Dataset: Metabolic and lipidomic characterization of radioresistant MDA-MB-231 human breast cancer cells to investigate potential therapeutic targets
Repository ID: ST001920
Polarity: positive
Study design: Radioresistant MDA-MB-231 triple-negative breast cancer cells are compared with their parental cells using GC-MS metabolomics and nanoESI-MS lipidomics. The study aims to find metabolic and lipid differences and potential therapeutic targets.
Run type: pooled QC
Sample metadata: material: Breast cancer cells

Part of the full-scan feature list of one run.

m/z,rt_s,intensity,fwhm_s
687.3,78,2.2e4,16
747.6,78,2.1e4,3
614.9,78,2.2e4,4
896.8,78,2.2e4,7
774.2,78,2.2e4,6
809.1,78,2.1e4,3
805.5,78,2.3e4,1
685.2,78,1.9e4,1
1039.5,78,1.8e4,2
607.1,78,2.3e4,7
1034.4,78,2.2e4,10
590.9,78,2.1e4,7
821.7,78,2.0e4,11
1008.9,78,2.6e4,1
626.7,78,2.4e4,13
831.9,78,2.2e4,5
808.7,78,1.9e4,2
835.2,78,1.8e4,6
807.5,78,1.8e4,8
688.9,78,1.8e4,3
537.1,78,1.7e4,6
591.8,78,1.7e4,2
782.6,78,2.8e4,9
579.6,78,2.1e4,5
1019.7,78,1.8e4,1
522.5,78,2.2e4,5
485.1,78,2.1e4,4
1040.6,78,1.9e4,5
480.6,78,1.8e4,5
615.0,78,2.6e4,7
611.8,78,2.3e4,7
596.0,78,2.1e4,8
643.0,78,1.9e4,2
814.1,78,1.8e4,1
687.3,78,1.8e4,10
576.6,79,3.4e4,13
811.4,79,2.0e4,7
1037.8,79,1.9e4,11
734.6,79,3.7e4,5
768.4,79,2.9e4,9
